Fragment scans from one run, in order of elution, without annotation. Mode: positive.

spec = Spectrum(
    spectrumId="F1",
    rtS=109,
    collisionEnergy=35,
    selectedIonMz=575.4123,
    mz_array=[575.4113, 512.4300, 105.0694, 89.0592, 388.8618, 561.5067, 302.1220, 207.1594, 210.1687, 312.7751],
    intensity_array=[999, 36, 34, 29, 29, 27, 27, 27, 27, 27]
)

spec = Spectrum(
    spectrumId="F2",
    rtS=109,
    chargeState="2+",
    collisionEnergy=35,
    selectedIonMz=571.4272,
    mz_array=[133.0852, 177.1113, 221.1374, 173.4658, 562.9142, 199.1243, 591.3566, 635.3835, 173.4555, 117.0904, 428.2602, 784.4868, 679.4088, 265.1630, 134.0886, 341.3407, 353.2159, 428.7620, 904.6890, 992.7415, 243.1502, 740.4623],
    intensity_array=[999, 448, 257, 152, 145, 137, 126, 125, 124, 121, 106, 93, 87, 85, 84, 84, 83, 80, 79, 79, 78, 74]
)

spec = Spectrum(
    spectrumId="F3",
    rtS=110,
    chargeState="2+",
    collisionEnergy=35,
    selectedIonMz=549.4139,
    mz_array=[105.0693, 133.0852, 980.5907, 177.1113, 173.4624, 134.0885, 542.4034, 407.7520, 221.1375, 221.6393, 178.1140, 222.1404, 551.6299, 981.5928, 407.2503, 329.1885, 342.3443, 117.0905, 251.1421, 199.6261, 963.5643, 681.4114],
    intensity_array=[999, 967, 386, 379, 272, 226, 199, 185, 159, 149, 139, 132, 107, 104, 102, 88, 83, 82, 81, 81, 69, 64]
)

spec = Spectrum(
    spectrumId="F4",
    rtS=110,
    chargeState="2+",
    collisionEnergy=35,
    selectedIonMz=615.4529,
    mz_array=[133.0852, 177.1112, 173.4650, 221.1374, 173.4555, 117.0903, 265.1635, 124.0802, 385.3670, 828.5150, 134.0884, 679.4100, 472.2875, 1092.0872, 696.4391, 199.1240, 243.1501, 607.4418, 480.7990, 873.5386, 904.6880, 472.7914],
    intensity_array=[999, 462, 351, 265, 192, 138, 107, 94, 93, 87, 82, 82, 76, 71, 70, 68, 67, 66, 66, 66, 66, 65]
)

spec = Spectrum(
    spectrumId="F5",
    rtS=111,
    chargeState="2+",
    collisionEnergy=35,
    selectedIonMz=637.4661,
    mz_array=[133.0852, 177.1113, 221.1374, 173.4580, 199.1241, 117.0903, 341.3401, 353.2161, 784.4868, 309.1895, 1036.7683, 740.4619, 385.3670, 628.9497, 637.4657, 1037.7701, 131.0696, 124.0799, 993.7460, 229.6499, 679.4084, 696.4343],
    intensity_array=[999, 385, 263, 185, 133, 123, 92, 75, 73, 71, 70, 68, 67, 63, 61, 56, 55, 54, 53, 51, 51, 48]
)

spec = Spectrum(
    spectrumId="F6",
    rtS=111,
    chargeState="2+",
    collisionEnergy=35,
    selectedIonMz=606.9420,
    mz_array=[133.0851, 1168.8430, 177.1113, 221.1376, 117.0903, 173.4596, 1169.8413, 265.1631, 131.0697, 1151.8246, 155.0979, 147.3521, 340.3895, 147.3428, 948.7327, 243.1500, 378.2726, 1179.5487, 194.5784, 341.3214, 199.1237, 309.1900],
    intensity_array=[999, 547, 433, 271, 166, 152, 147, 127, 121, 121, 120, 118, 101, 100, 95, 91, 90, 88, 83, 83, 80, 80]
)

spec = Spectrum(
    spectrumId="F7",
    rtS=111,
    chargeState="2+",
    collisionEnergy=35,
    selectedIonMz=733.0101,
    mz_array=[133.0852, 547.3304, 177.1113, 715.5174, 173.4651, 173.4556, 733.0116, 221.1371, 1123.8840, 327.1995, 819.5555, 1243.0454, 548.3348, 639.8912, 1358.4998, 175.0963, 315.9442, 244.2795, 530.2012, 291.9472, 306.6270, 628.8418],
    intensity_array=[999, 885, 534, 465, 417, 300, 272, 195, 105, 105, 104, 100, 99, 97, 91, 89, 88, 88, 88, 87, 86, 86]
)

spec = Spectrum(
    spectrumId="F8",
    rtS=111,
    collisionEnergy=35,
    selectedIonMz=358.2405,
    mz_array=[190.0349, 192.1760, 210.1214, 92.0650],
    intensity_array=[999, 918, 875, 841]
)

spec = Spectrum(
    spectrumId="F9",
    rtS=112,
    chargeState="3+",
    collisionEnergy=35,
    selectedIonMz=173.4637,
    mz_array=[491.0800, 136.7573, 146.2361, 230.3588, 249.2392, 496.7685, 346.8975, 500.4871, 310.9839, 95.2721, 505.8170, 195.7147, 116.8937, 201.3216],
    intensity_array=[999, 971, 969, 921, 910, 889, 870, 855, 844, 831, 805, 780, 774, 723]
)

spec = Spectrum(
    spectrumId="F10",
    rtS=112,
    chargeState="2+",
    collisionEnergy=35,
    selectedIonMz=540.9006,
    mz_array=[133.0852, 173.4611, 327.1997, 177.1115, 221.1372, 1036.7656, 241.2152, 523.4199, 523.3828, 243.1512, 732.9787, 241.4256, 380.0622, 644.0189, 208.7464, 207.6656, 140.8147, 188.4586, 164.8343, 103.0385, 144.7895, 169.6224],
    intensity_array=[999, 944, 508, 345, 323, 304, 238, 227, 209, 127, 109, 108, 102, 99, 92, 90, 88, 86, 83, 82, 82, 82]
)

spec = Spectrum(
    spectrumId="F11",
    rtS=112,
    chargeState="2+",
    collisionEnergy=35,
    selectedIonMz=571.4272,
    mz_array=[133.0852, 173.4630, 177.1112, 221.1374, 428.2609, 608.3799, 860.6660, 696.4420, 679.4111, 992.7458, 175.0958, 743.0113, 414.7158, 117.0904, 639.7871, 385.3671, 166.4958, 149.2814, 131.0699, 120.0543, 120.5827, 113.3586],
    intensity_array=[999, 814, 506, 237, 218, 190, 181, 156, 134, 129, 128, 126, 125, 114, 113, 107, 104, 97, 88, 77, 75, 75]
)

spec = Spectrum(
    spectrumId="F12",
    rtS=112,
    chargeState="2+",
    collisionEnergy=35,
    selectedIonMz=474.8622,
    mz_array=[133.0853, 173.4582, 177.1114, 377.3257, 221.1376, 340.2091, 173.4672, 564.3568, 281.1905, 416.0616, 378.3306, 317.4393, 231.9234, 315.4590, 309.2928, 596.9265, 568.3825, 186.3089, 267.8157, 170.0533, 339.8804, 243.1501],
    intensity_array=[999, 891, 382, 368, 209, 174, 158, 153, 128, 127, 119, 113, 113, 111, 111, 110, 106, 105, 104, 103, 102, 102]
)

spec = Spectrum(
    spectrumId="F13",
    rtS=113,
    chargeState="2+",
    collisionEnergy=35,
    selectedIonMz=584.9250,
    mz_array=[133.0852, 173.4566, 177.1112, 173.4662, 371.2275, 1124.8220, 567.4466, 221.1374, 241.2156, 500.8757, 717.8606, 586.5060, 359.9507, 252.4830, 239.7805, 1067.5575, 181.0031, 194.7901, 238.3810, 149.4916, 169.3686, 133.7183],
    intensity_array=[999, 596, 582, 391, 371, 355, 230, 157, 156, 141, 135, 135, 127, 123, 119, 119, 119, 113, 105, 98, 92, 90]
)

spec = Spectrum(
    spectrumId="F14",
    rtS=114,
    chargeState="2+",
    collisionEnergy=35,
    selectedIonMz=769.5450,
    mz_array=[133.0852, 177.1112, 769.5430, 221.1375, 173.4653, 341.3405, 173.4557, 385.3674, 243.1505, 761.0314, 353.2164, 1213.8719, 355.7910, 1256.8971, 309.1894, 199.1242, 761.5338, 1124.8175, 1180.7238, 1169.8486, 1004.6238, 872.5385],
    intensity_array=[999, 543, 469, 298, 280, 243, 205, 170, 152, 151, 133, 131, 128, 124, 122, 120, 117, 109, 108, 103, 94, 93]
)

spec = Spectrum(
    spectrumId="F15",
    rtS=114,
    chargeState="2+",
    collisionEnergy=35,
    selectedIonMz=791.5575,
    mz_array=[133.0852, 173.4615, 791.5638, 177.1114, 221.1372, 265.1637, 341.3404, 353.2171, 1004.6121, 783.5524, 397.2439, 1168.8379, 1256.8866, 1124.8064, 774.5596, 1048.6412, 385.3685, 783.0370, 309.1897, 616.1032, 540.4293, 357.3083],
    intensity_array=[999, 812, 557, 450, 323, 204, 193, 188, 177, 139, 121, 120, 119, 119, 108, 107, 105, 104, 97, 96, 93, 93]
)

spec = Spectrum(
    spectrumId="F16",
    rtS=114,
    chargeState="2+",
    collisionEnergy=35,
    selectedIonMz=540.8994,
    mz_array=[133.0852, 177.1113, 1036.7665, 221.1373, 173.4627, 591.3570, 1037.7700, 199.1243, 147.3546, 309.1891, 147.3648, 147.3744, 117.0904, 175.0958, 341.3416, 384.2332, 283.1753, 503.3070, 195.1226, 327.2001, 147.3445, 927.6311],
    intensity_array=[999, 439, 273, 257, 149, 140, 132, 94, 93, 92, 87, 82, 81, 76, 74, 74, 74, 71, 71, 70, 65, 65]
)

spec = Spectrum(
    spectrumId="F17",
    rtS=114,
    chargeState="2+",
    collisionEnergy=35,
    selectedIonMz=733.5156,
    mz_array=[133.0853, 173.4613, 177.1114, 733.5169, 313.3086, 221.1371, 1184.8414, 1185.8430, 199.1248, 357.3356, 1140.8136, 175.0960, 353.2151, 1097.7863, 784.4859, 1004.6115, 1229.8756, 1008.7418, 1102.6221, 574.7079, 872.5345, 724.9974],
    intensity_array=[999, 959, 420, 228, 188, 184, 139, 133, 121, 117, 115, 111, 103, 102, 100, 95, 90, 89, 82, 81, 81, 79]
)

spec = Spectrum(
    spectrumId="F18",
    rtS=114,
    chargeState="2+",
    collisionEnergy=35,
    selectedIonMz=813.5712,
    mz_array=[173.4631, 177.1112, 221.1375, 813.5698, 805.5584, 341.3409, 353.2155, 309.1886, 175.0958, 805.0550, 265.1636, 243.1509, 1081.7998, 1269.7708, 1180.7295, 1388.9860, 1169.8478, 1301.9194, 1433.9799, 1092.6683, 237.5017, 1048.6541],
    intensity_array=[999, 799, 508, 480, 455, 324, 207, 206, 187, 164, 157, 157, 156, 143, 134, 133, 129, 125, 124, 114, 113, 108]
)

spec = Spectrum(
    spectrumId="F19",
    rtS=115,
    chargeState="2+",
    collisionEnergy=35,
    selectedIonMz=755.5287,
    mz_array=[133.0853, 177.1114, 755.5274, 221.1374, 313.3095, 173.4568, 747.0146, 747.5190, 199.1245, 357.3358, 1185.8450, 1004.6196, 1184.8441, 960.5919, 1228.8726, 1048.6510, 207.6378, 1316.9163, 363.7884, 175.0955, 1273.9003, 872.5409],
    intensity_array=[999, 544, 353, 257, 224, 166, 152, 130, 125, 119, 113, 103, 100, 93, 90, 84, 80, 78, 75, 74, 73, 70]
)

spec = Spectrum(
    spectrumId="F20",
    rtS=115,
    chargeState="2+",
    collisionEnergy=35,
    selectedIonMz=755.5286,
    mz_array=[133.0852, 173.4629, 177.1113, 757.0331, 221.1375, 313.3093, 748.0186, 134.0887, 173.4538, 131.0695, 1142.8280, 199.1242, 178.1147, 357.3350, 230.1524, 423.9496, 1475.6104, 314.3115, 501.0542, 243.6530, 161.1163, 419.7769],
    intensity_array=[999, 637, 554, 434, 330, 185, 170, 167, 144, 115, 109, 103, 101, 100, 85, 82, 81, 81, 81, 78, 77, 73]
)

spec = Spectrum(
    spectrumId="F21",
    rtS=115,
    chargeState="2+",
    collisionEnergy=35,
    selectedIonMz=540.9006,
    mz_array=[133.0852, 177.1112, 1036.7668, 173.4601, 221.1373, 147.3559, 1037.7672, 147.3662, 608.3895, 919.3231, 147.3464, 135.3064, 710.9766, 254.7110, 818.5453, 192.4999, 419.0575, 147.3768, 147.3854, 168.1061, 150.8547, 134.0886],
    intensity_array=[999, 598, 313, 298, 223, 174, 167, 165, 157, 152, 147, 126, 119, 118, 117, 114, 113, 108, 103, 103, 102, 101]
)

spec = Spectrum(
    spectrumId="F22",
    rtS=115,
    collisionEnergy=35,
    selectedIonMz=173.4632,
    mz_array=[57.0696, 103.0133, 94.1152, 136.9656],
    intensity_array=[999, 986, 949, 944]
)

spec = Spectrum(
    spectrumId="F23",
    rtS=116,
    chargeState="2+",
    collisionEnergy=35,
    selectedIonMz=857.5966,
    mz_array=[177.1113, 173.4642, 221.1371, 850.0849, 199.1246, 385.3674, 1181.7264, 173.4549, 1257.9082, 309.1887, 297.3139, 341.3395, 161.1167, 442.2722, 175.0954, 849.5838, 243.1510, 415.2518, 251.6637, 222.1401, 838.4999, 155.0982],
    intensity_array=[999, 724, 370, 307, 281, 252, 224, 216, 181, 171, 159, 157, 156, 146, 143, 142, 134, 128, 123, 122, 122, 121]
)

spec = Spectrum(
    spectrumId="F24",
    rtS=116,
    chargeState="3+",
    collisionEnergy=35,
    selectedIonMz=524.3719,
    mz_array=[133.0853, 173.4584, 177.1115, 221.1376, 353.2184, 302.8191, 902.6772, 177.1038, 357.3359, 183.0837, 209.4166, 243.1516, 242.2605, 155.4004, 156.0052, 209.8487, 187.6514, 173.4005, 171.0075, 167.8829, 146.0930, 136.0467],
    intensity_array=[999, 819, 501, 225, 135, 120, 120, 112, 111, 98, 97, 97, 95, 92, 92, 87, 87, 86, 84, 79, 78, 76]
)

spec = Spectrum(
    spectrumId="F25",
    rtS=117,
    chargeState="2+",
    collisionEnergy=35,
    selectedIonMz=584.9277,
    mz_array=[173.4617, 133.0851, 1124.8173, 177.1113, 1125.8154, 117.0903, 820.2160, 1017.7775, 794.2490, 364.4676, 199.1237, 735.4800, 719.3683, 428.7790, 241.7017, 297.5926, 197.2723, 515.7960, 244.7902, 212.6606, 152.9448, 121.8896],
    intensity_array=[999, 668, 242, 225, 99, 99, 94, 85, 82, 81, 78, 75, 75, 74, 74, 70, 69, 69, 66, 65, 57, 47]
)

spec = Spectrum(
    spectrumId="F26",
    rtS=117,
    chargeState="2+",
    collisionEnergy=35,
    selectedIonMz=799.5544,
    mz_array=[173.4648, 133.0852, 177.1113, 173.4550, 221.1375, 791.0331, 265.1635, 240.2713, 919.9267, 199.1252, 1011.4844, 188.6643, 1014.8595, 141.4909, 900.2498, 197.6659, 757.4473, 271.4642, 157.8747, 156.6402],
    intensity_array=[999, 678, 418, 395, 229, 192, 170, 165, 164, 161, 157, 155, 155, 154, 153, 147, 146, 133, 122, 107]
)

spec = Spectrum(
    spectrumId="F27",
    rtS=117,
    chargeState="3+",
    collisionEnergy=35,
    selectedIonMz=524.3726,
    mz_array=[133.0851, 177.1111, 173.4570, 221.1372, 173.4665, 313.3083, 199.1238, 265.1627, 546.8363, 243.1502, 353.2161, 1178.4202, 155.0984, 706.8671, 365.8484, 331.6723, 175.0950, 363.4223, 178.1149, 391.3366, 167.2413, 166.3968],
    intensity_array=[999, 460, 393, 317, 208, 150, 118, 115, 89, 83, 81, 76, 76, 73, 73, 70, 69, 69, 68, 65, 55, 54]
)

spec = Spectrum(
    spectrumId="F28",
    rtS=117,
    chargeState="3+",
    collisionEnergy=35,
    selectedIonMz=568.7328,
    mz_array=[177.1114, 173.4611, 221.1375, 199.1244, 309.1899, 357.3354, 313.3090, 243.1505, 265.1640, 353.2161, 251.6635, 207.6372, 551.4496, 283.1738, 740.4627, 341.7748, 177.1033, 635.3836, 397.2437, 725.4995, 964.7083, 872.5394],
    intensity_array=[999, 831, 659, 329, 309, 294, 248, 245, 205, 183, 167, 142, 141, 141, 139, 133, 133, 128, 120, 120, 120, 117]
)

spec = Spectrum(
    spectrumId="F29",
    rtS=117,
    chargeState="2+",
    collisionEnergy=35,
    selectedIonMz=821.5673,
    mz_array=[173.4626, 177.1115, 722.2160, 711.1224, 350.9398, 541.7156, 221.1377, 1478.4475, 890.4991, 1249.4966, 701.6145, 259.6567, 328.0544, 267.5593, 190.7135, 304.9180, 313.9494, 177.4355],
    intensity_array=[999, 206, 104, 95, 94, 88, 87, 87, 84, 75, 73, 71, 68, 68, 65, 64, 63, 59]
)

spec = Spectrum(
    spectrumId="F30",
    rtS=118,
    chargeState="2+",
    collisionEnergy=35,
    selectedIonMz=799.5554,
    mz_array=[133.0852, 173.4624, 177.1113, 221.1373, 313.3088, 791.5428, 134.0887, 792.0445, 309.1895, 314.3124, 1229.8713, 357.3352, 1273.8953, 1225.7498, 229.6501, 1317.9198, 801.0601, 1093.6689, 1361.9515, 1141.8350, 1230.8695, 1092.6660],
    intensity_array=[999, 769, 575, 223, 205, 175, 164, 159, 142, 118, 117, 116, 111, 105, 104, 100, 95, 91, 87, 85, 82, 80]
)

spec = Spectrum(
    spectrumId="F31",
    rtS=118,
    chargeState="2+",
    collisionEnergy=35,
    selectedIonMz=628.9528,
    mz_array=[133.0852, 177.1113, 1212.8717, 221.1377, 117.0904, 385.3676, 341.3397, 199.1243, 948.7160, 265.1636, 243.1507, 353.2166, 740.4631, 723.4308, 173.4586, 992.7452, 147.3561, 283.1736, 1036.7709, 147.3461, 828.5152, 124.0798],
    intensity_array=[999, 609, 478, 236, 141, 109, 107, 98, 98, 95, 92, 91, 83, 78, 76, 75, 73, 70, 70, 66, 62, 61]
)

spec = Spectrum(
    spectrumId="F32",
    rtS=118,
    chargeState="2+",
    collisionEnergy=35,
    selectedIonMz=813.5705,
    mz_array=[177.1114, 173.4620, 221.1373, 341.3410, 806.0606, 385.3667, 805.5566, 1389.9729, 178.1147, 175.0953, 1257.9028, 265.1636, 1049.6487, 1346.9552, 309.1884, 161.1165, 397.2437, 787.0351, 342.3440, 398.2477, 1478.0104, 243.1510],
    intensity_array=[999, 530, 514, 476, 387, 363, 362, 335, 306, 290, 285, 279, 242, 239, 235, 234, 230, 221, 214, 200, 197, 192]
)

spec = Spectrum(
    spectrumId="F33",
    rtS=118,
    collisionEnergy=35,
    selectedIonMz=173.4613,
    mz_array=[173.4597, 104.4350, 84.1556, 52.0151, 134.4238, 146.0560, 71.8901, 53.4586, 97.4828, 60.1203, 149.5812],
    intensity_array=[999, 178, 160, 153, 147, 144, 144, 136, 131, 124, 124]
)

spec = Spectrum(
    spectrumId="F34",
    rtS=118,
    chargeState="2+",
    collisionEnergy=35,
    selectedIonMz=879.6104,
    mz_array=[177.1113, 221.1377, 173.4633, 341.3398, 147.3579, 147.3658, 147.3476, 265.1638, 1389.9813, 276.6945, 147.3388, 353.2149, 872.1029, 808.9997, 556.7229, 174.5782, 413.0316, 149.0654, 243.1501, 147.3747, 265.8358, 250.0424],
    intensity_array=[999, 563, 428, 417, 372, 354, 325, 313, 279, 263, 259, 256, 254, 228, 219, 204, 204, 204, 199, 199, 198, 195]
)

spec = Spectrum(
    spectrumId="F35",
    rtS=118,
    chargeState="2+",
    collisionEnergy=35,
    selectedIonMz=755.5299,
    mz_array=[133.0852, 177.1113, 173.4579, 755.5281, 221.1376, 313.3091, 747.5187, 173.4675, 357.3363, 960.5906, 353.2170, 747.0132, 131.0696, 1228.8635, 1004.6212, 1184.8379, 199.1244, 1273.9069, 1229.8671, 309.1891, 1141.8082, 1052.7615],
    intensity_array=[999, 538, 481, 395, 245, 181, 143, 136, 127, 119, 107, 105, 100, 92, 88, 83, 81, 81, 80, 80, 79, 74]
)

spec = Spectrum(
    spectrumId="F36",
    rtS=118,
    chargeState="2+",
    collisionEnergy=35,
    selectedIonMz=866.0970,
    mz_array=[173.4595, 866.0950, 177.1114, 221.1374, 857.5770, 313.3088, 857.0806, 199.1234, 1268.7593, 353.2174, 323.1040, 348.2454, 336.5452, 873.2120, 222.1393, 228.7735, 175.0954, 265.1618, 254.5580, 214.5257, 184.9625, 166.5699],
    intensity_array=[999, 883, 384, 305, 261, 149, 134, 112, 107, 97, 89, 87, 86, 86, 85, 83, 79, 78, 77, 71, 65, 65]
)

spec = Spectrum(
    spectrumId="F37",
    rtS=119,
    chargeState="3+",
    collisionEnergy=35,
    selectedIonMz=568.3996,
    mz_array=[177.1113, 173.4576, 221.1373, 265.1635, 173.4668, 199.1236, 313.3088, 756.0245, 920.6846, 243.1509, 309.1906, 283.1731, 547.3284, 341.7758, 723.4363, 221.6390, 357.3344, 709.2656, 592.3646, 274.1791, 210.3265, 155.0980],
    intensity_array=[999, 761, 634, 280, 258, 237, 174, 171, 158, 158, 152, 148, 147, 146, 145, 129, 127, 124, 118, 115, 110, 109]
)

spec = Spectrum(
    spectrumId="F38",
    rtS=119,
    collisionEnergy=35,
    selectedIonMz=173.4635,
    mz_array=[155.1241, 69.0700, 56.0114, 161.0854],
    intensity_array=[999, 974, 946, 876]
)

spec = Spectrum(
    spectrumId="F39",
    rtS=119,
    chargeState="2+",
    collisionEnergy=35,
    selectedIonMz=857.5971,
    mz_array=[173.4597, 177.1114, 849.5825, 221.1378, 341.3404, 1390.9824, 386.3706, 850.0812, 161.1447, 599.2445, 433.1576, 859.0992, 1283.5081, 190.8054, 1158.3314, 619.9136, 243.1498, 283.1745, 193.1078, 170.9498],
    intensity_array=[999, 338, 177, 133, 127, 111, 111, 102, 99, 98, 98, 97, 93, 92, 90, 88, 83, 82, 75, 64]
)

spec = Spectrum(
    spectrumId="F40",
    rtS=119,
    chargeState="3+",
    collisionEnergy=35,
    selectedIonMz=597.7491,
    mz_array=[173.4611, 177.1115, 221.1375, 199.1241, 313.3090, 357.3366, 821.5621, 473.3459, 1324.1082, 309.1897, 229.6517, 1276.7485, 155.0984, 243.1510, 1364.6191, 767.6107, 1093.6230, 471.1891, 1088.0284, 896.4680, 1097.7881, 397.2364],
    intensity_array=[999, 584, 415, 357, 161, 159, 133, 126, 116, 113, 106, 104, 103, 103, 94, 94, 93, 90, 90, 89, 88, 88]
)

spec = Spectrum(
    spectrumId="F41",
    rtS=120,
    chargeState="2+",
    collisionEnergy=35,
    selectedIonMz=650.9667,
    mz_array=[133.0853, 173.4636, 177.1113, 1256.8951, 117.0904, 173.4546, 221.1377, 341.3413, 219.5746, 536.7419, 724.8639, 420.0295, 177.1032, 818.1162, 394.7661, 472.6381, 175.0957, 478.7851, 567.1049, 208.8939, 127.0424],
    intensity_array=[999, 700, 337, 234, 207, 143, 132, 117, 106, 96, 89, 88, 85, 84, 80, 79, 78, 78, 76, 64, 64]
)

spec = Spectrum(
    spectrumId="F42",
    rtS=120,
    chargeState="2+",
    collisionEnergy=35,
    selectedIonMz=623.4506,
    mz_array=[173.4622, 133.0852, 177.1113, 134.0880, 178.1152, 376.2617, 445.6317, 495.8019, 295.1305, 531.4551, 172.3686, 160.5379, 189.0764, 187.9789, 117.0906, 158.3881],
    intensity_array=[999, 478, 220, 97, 96, 93, 92, 89, 88, 87, 86, 83, 77, 70, 68, 65]
)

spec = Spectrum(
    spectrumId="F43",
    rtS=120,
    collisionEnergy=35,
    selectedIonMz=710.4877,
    mz_array=[89.0599, 133.0863, 177.1125, 87.0443, 311.2954, 221.1385, 665.4606, 238.2525, 83.8921, 161.0099],
    intensity_array=[999, 498, 302, 280, 235, 163, 146, 87, 82, 75]
)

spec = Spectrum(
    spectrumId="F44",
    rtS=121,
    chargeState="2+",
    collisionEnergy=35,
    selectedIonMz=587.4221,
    mz_array=[133.0853, 173.4590, 177.1113, 1054.6381, 221.1378, 937.6803, 1053.6345, 636.3953, 120.9670, 820.5581, 134.0886, 319.4883, 225.1268, 331.4590, 257.9547, 365.1241, 407.1442, 286.2827, 221.6389, 309.1900, 205.6071, 402.5117],
    intensity_array=[999, 934, 448, 212, 205, 132, 126, 103, 94, 94, 93, 91, 86, 86, 84, 84, 82, 80, 78, 77, 76, 75]
)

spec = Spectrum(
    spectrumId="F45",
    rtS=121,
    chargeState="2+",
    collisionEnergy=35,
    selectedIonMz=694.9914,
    mz_array=[133.0853, 177.1113, 173.4592, 1344.9479, 221.1376, 199.1246, 385.3675, 265.1633, 175.0958, 341.3398, 309.1890, 353.2170, 1124.8223, 916.5645, 131.0696, 992.7411, 960.5845, 155.0982, 1247.7787, 161.1166, 243.1509, 1327.9310],
    intensity_array=[999, 516, 500, 416, 300, 158, 137, 104, 101, 92, 91, 88, 86, 85, 71, 71, 67, 66, 65, 65, 64, 64]
)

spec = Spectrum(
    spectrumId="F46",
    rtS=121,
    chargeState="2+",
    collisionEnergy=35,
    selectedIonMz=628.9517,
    mz_array=[173.4577, 133.0851, 177.1112, 173.4668, 1134.8026, 221.1361, 533.0206, 341.4624, 986.2332, 881.0912, 885.9550, 511.4474, 204.0274, 276.7919, 271.4324, 167.0930, 221.9831, 184.6571, 216.1998, 150.7140, 238.6343, 149.0144],
    intensity_array=[999, 973, 387, 383, 259, 226, 217, 216, 212, 207, 200, 195, 186, 186, 181, 179, 177, 173, 170, 165, 162, 159]
)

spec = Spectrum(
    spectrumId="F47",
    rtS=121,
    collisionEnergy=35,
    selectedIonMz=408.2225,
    mz_array=[71.0851, 163.0959, 103.0385, 209.1010, 87.0436, 195.1222, 85.1007, 73.9561, 355.9549, 143.9653, 89.0591, 77.9586, 102.8565, 69.0331, 287.7701, 65.0783, 116.0783, 76.0815, 223.1412],
    intensity_array=[999, 934, 914, 872, 836, 745, 608, 591, 555, 508, 492, 486, 484, 471, 456, 424, 416, 404, 397]
)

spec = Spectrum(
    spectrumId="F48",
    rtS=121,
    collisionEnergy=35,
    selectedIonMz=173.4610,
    mz_array=[173.4633, 114.7717, 109.6981, 66.1283, 114.5830, 160.0033, 81.1031, 79.3598, 50.7508, 89.7763],
    intensity_array=[999, 92, 92, 91, 88, 87, 86, 84, 83, 78]
)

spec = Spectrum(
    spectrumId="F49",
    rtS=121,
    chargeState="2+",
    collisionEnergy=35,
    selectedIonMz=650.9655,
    mz_array=[173.4650, 133.0853, 173.4554, 177.1114, 221.1373, 1256.8969, 472.3167, 892.3209, 274.1599, 117.0906, 423.3656, 216.5337, 243.1498, 308.7147, 213.3563, 185.3120, 160.9540, 225.8297, 170.4491, 219.4112, 141.4228, 163.6317],
    intensity_array=[999, 832, 605, 400, 380, 288, 170, 170, 150, 148, 146, 143, 142, 138, 131, 126, 123, 122, 122, 121, 115, 111]
)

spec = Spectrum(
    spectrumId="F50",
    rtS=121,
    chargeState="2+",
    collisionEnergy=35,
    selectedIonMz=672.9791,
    mz_array=[173.4606, 133.0852, 1300.9230, 177.1114, 1301.9188, 221.1373, 738.9932, 417.4280, 175.0961, 350.6446, 423.1972, 562.7749, 413.2744, 202.7573, 199.6266, 323.7936, 259.8337, 192.5271, 173.2319, 118.4532],
    intensity_array=[999, 759, 444, 376, 155, 131, 96, 92, 90, 87, 85, 83, 82, 81, 79, 74, 73, 68, 59, 51]
)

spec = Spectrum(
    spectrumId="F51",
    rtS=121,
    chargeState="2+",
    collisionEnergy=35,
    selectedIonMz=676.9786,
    mz_array=[173.4641, 357.1448, 243.1443, 353.9734, 1091.6102, 1276.6447, 770.9465, 863.5440, 240.1958, 564.2308, 240.6018, 208.4649, 208.5913, 221.9950, 161.0876, 145.5014, 162.0466],
    intensity_array=[999, 456, 430, 427, 415, 412, 410, 405, 394, 375, 349, 329, 316, 314, 299, 286, 280]
)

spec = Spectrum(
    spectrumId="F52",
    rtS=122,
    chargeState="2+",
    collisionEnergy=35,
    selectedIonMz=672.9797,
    mz_array=[173.4606, 133.0852, 1300.9197, 177.1113, 221.1367, 340.8004, 1263.2148, 497.1983, 214.8577, 176.2055, 226.6114, 251.8352, 162.6033, 272.2894, 169.6126, 152.7658, 156.7750, 128.2498, 121.3590],
    intensity_array=[999, 408, 344, 168, 115, 112, 94, 89, 85, 80, 79, 76, 74, 71, 70, 67, 61, 59, 49]
)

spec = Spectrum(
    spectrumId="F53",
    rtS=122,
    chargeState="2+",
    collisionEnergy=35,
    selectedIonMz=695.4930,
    mz_array=[173.4651, 133.0852, 1344.9475, 173.4555, 177.1115, 221.1379, 360.7070, 377.7668, 995.3939, 199.1242, 481.5500, 341.3391, 265.1620, 435.4680, 196.1509, 339.8065, 234.2757, 171.8366, 193.9118, 139.9532, 154.6162, 147.0034],
    intensity_array=[999, 879, 728, 660, 405, 207, 167, 159, 152, 149, 148, 146, 137, 137, 135, 131, 128, 118, 118, 113, 111, 110]
)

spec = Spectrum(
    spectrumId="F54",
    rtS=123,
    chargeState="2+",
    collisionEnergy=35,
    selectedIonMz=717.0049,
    mz_array=[133.0853, 1388.9775, 177.1115, 221.1374, 147.3559, 173.4592, 147.3656, 1189.8647, 308.4260, 147.3460, 921.0405, 281.7853, 293.4662, 434.2569, 152.0695, 280.5298, 147.3360, 147.3763, 1130.9122, 283.8301, 273.8636, 252.3715],
    intensity_array=[999, 817, 433, 386, 354, 282, 256, 235, 221, 216, 213, 210, 210, 208, 204, 202, 197, 193, 193, 191, 188, 188]
)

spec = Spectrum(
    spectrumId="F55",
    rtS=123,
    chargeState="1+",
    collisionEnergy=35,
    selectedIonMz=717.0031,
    mz_array=[89.0598, 133.0862, 177.1125, 87.0442, 221.1386, 85.1012, 511.0630, 470.1812, 210.0545, 197.2282, 283.2640, 133.8220, 168.1648, 469.8807, 288.9034, 162.9065, 191.9646, 317.6884, 138.9726, 189.7933, 114.0255, 261.0320],
    intensity_array=[999, 543, 221, 215, 120, 101, 75, 68, 67, 67, 64, 56, 54, 54, 54, 54, 53, 52, 50, 50, 49, 49]
)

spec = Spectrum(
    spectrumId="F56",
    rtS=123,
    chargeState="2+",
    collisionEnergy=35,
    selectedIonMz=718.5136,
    mz_array=[133.0853, 173.4649, 1389.9742, 1390.9800, 173.4553, 177.1113, 709.9980, 283.2612, 718.5122, 221.1377, 994.5429, 239.1463, 743.8794, 662.8082, 220.1819, 430.2430, 620.7678, 212.2492, 229.4730, 313.7309, 254.4666, 155.8998],
    intensity_array=[999, 690, 483, 403, 371, 249, 233, 145, 137, 114, 111, 103, 101, 98, 94, 90, 89, 87, 85, 82, 78, 76]
)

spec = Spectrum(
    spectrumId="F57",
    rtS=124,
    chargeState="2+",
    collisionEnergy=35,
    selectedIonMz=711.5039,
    mz_array=[133.0853, 173.4577, 713.5092, 177.1113, 965.5458, 134.0886, 1053.5969, 1189.7906, 704.9946, 1145.7634, 1233.8204, 1101.7454, 173.4672, 713.9741, 714.0077, 705.4921, 714.5346, 877.4956, 921.5203, 1013.6970, 221.1375, 377.2139],
    intensity_array=[999, 541, 407, 390, 270, 269, 257, 213, 211, 210, 196, 186, 177, 161, 161, 157, 156, 142, 135, 126, 125, 119]
)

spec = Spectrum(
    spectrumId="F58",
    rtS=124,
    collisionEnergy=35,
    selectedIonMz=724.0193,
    mz_array=[89.0599, 133.0862, 87.0442, 498.8541, 679.4166, 541.2681, 221.1381, 177.1124, 712.6197, 104.0914, 517.3082, 142.0409, 185.0215],
    intensity_array=[999, 832, 537, 332, 312, 297, 290, 267, 260, 247, 247, 245, 245]
)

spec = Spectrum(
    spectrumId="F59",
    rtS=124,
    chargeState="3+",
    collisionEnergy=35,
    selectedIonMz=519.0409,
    mz_array=[133.0852, 177.1113, 221.1375, 199.1247, 265.1633, 131.0698, 353.2147, 385.3663, 175.0960, 635.3848, 229.6507, 459.2776, 309.1905, 243.1504, 283.1734, 341.3409, 397.2435, 524.8262, 155.0985, 173.4651, 547.3315, 151.0959],
    intensity_array=[999, 497, 167, 105, 72, 57, 50, 49, 48, 44, 41, 39, 38, 35, 34, 33, 33, 33, 32, 31, 28, 27]
)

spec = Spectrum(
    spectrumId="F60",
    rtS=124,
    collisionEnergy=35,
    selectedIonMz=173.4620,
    mz_array=[60.0714, 168.9434, 75.9542, 150.9756, 99.8961, 140.9680, 107.1408, 86.0300],
    intensity_array=[999, 975, 969, 969, 888, 878, 843, 831]
)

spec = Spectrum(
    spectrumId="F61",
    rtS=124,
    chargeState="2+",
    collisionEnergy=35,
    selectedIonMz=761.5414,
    mz_array=[1477.0254, 173.4613, 133.0853, 177.1113, 761.5468, 1478.0327, 753.0319, 221.1371, 812.5183, 540.2958, 479.6534, 467.6532, 433.4173, 1196.8738, 320.3578, 263.2742, 235.5057, 427.9173, 137.2910, 344.6623, 245.2637, 238.8741],
    intensity_array=[999, 694, 678, 325, 305, 188, 165, 147, 95, 94, 92, 89, 87, 86, 85, 83, 82, 80, 74, 73, 72, 68]
)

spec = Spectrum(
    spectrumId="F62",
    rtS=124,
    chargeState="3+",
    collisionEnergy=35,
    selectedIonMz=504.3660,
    mz_array=[133.0852, 173.4608, 177.1115, 147.3574, 341.3403, 147.3675, 199.1251, 1136.9052, 585.5379, 147.3387, 573.3337, 1111.2999, 916.9185, 147.3482, 221.1372, 766.8466, 269.2511, 216.0970, 395.6563, 534.0293, 235.9204, 221.8208],
    intensity_array=[999, 598, 394, 391, 344, 328, 320, 311, 294, 288, 282, 281, 280, 266, 264, 251, 248, 246, 244, 235, 235, 229]
)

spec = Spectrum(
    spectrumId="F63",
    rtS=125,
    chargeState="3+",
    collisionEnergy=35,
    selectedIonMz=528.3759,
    mz_array=[133.0852, 177.1113, 221.1375, 173.4565, 173.4661, 199.1244, 265.1640, 243.1501, 341.3398, 239.1486, 283.1742, 134.0887, 821.8549, 592.3619, 887.5282, 1045.5026, 1165.0521, 626.4769, 361.1384, 791.6583, 288.8258, 686.7436],
    intensity_array=[999, 452, 360, 283, 244, 182, 101, 99, 98, 95, 89, 88, 82, 76, 72, 71, 69, 67, 67, 62, 60, 60]
)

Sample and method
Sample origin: Homo sapiens
Mass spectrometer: Obitrap ID-X Tribrid
Method: HILIC, positive ESI, metabolomics
Clinical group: deceased body donor
Material: tibial bone
Decomposition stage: Skeletonised
Time: 834 days post-mortem
Project: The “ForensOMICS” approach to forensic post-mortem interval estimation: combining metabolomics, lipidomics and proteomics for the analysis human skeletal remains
